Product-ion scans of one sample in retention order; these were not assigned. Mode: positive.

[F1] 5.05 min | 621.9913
(558.0146, 28%);
(541.0138, 13%);
(540.0060, 100%);
(478.9778, 6%);
(477.9908, 45%);
(475.9941, 24%);
(455.9861, 15%);
(415.9736, 14%);
(413.9793, 9%);
(395.9702, 8%);
(393.9720, 24%);
(373.9636, 7%);
(353.9630, 7%);
(351.9636, 9%);
(349.9665, 7%);
(331.9575, 18%);
(329.9622, 9%);
(311.9512, 7%);
(309.9571, 7%);
(291.9429, 5%);
(290.9400, 6%);
(289.9485, 11%);
(287.9542, 11%);
(269.9387, 14%);
(245.9413, 7%)

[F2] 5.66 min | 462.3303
(364.2776, 4%);
(363.2736, 22%);
(362.2723, 100%);
(322.2411, 10%);
(306.2119, 6%);
(267.1854, 6%);
(266.1799, 39%);
(220.1854, 9%);
(219.1810, 60%);
(210.1202, 8%)

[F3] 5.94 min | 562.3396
(388.2843, 4%);
(364.2772, 4%);
(363.2723, 22%);
(362.2720, 100%);
(306.2128, 7%);
(266.1793, 9%);
(220.1826, 9%);
(219.1787, 28%);
(123.1254, 7%);
(102.1013, 10%)

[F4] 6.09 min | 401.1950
(274.1709, 4%);
(273.1749, 22%);
(255.1617, 3%);
(202.1184, 9%);
(201.1189, 100%);
(183.1079, 5%);
(129.0627, 12%);
(111.0530, 20%);
(101.0673, 9%)

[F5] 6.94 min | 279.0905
(224.0826, 5%);
(223.0807, 33%);
(205.0782, 36%);
(196.0897, 14%);
(195.0875, 67%);
(194.0775, 25%);
(180.0948, 8%);
(179.0897, 37%);
(178.0842, 71%);
(177.0766, 56%);
(176.0700, 13%);
(168.0959, 17%);
(167.0921, 100%);
(166.0837, 13%);
(165.0761, 23%);
(153.0747, 6%);
(152.0683, 33%)

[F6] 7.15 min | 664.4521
(525.4824, 9%);
(524.4774, 37%);
(523.4722, 100%);
(299.2610, 9%);
(268.2676, 16%);
(207.2211, 4%)

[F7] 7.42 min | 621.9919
(558.0157, 39%);
(541.0102, 9%);
(540.0054, 100%);
(477.9877, 46%);
(475.9932, 21%);
(455.9842, 22%);
(415.9746, 19%);
(413.9788, 15%);
(393.9746, 31%);
(353.9571, 10%);
(351.9643, 25%);
(331.9577, 21%);
(311.9551, 9%);
(290.9334, 13%);
(289.9465, 10%);
(269.9433, 23%);
(227.9292, 9%)

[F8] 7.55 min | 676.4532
(538.4933, 7%);
(537.4857, 20%);
(536.4776, 37%);
(535.4747, 100%);
(311.2636, 6%);
(299.2668, 8%);
(291.2362, 22%);
(280.2691, 5%);
(268.2670, 6%);
(247.2094, 25%);
(237.2285, 8%);
(165.1037, 5%);
(121.0784, 7%)

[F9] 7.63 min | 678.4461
(538.4893, 11%);
(537.4810, 22%);
(536.4736, 43%);
(535.4728, 100%);
(509.4524, 9%);
(299.2601, 7%);
(292.2412, 8%);
(291.2346, 29%);
(268.2689, 9%);
(248.2161, 5%);
(247.2098, 28%);
(237.2257, 15%);
(219.2117, 5%)

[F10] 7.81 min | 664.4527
(525.4789, 5%);
(524.4764, 34%);
(523.4718, 100%);
(300.2685, 2%);
(299.2607, 10%);
(269.2708, 3%);
(268.2679, 12%);
(225.2253, 4%);
(207.2193, 4%);
(123.1258, 3%);
(109.1108, 4%)

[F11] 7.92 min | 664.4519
(525.4808, 7%);
(524.4730, 34%);
(523.4706, 100%);
(300.2639, 2%);
(299.2626, 10%);
(269.2704, 3%);
(268.2658, 14%);
(225.2264, 4%);
(207.2136, 3%);
(123.1269, 3%);
(109.1111, 2%);
(95.0939, 4%)

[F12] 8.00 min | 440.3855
(366.3384, 2%);
(342.3291, 3%);
(341.3281, 30%);
(340.3236, 100%);
(301.2978, 4%);
(300.2938, 16%);
(285.2729, 2%);
(284.2713, 19%);
(283.2674, 71%);
(102.1004, 9%)

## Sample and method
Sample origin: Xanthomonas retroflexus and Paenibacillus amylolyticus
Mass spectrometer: microTOF LC
Time: 24 h
Extract: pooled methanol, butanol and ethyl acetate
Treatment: co-culture interaction zone
Medium: 50% tryptic soy agar
Study: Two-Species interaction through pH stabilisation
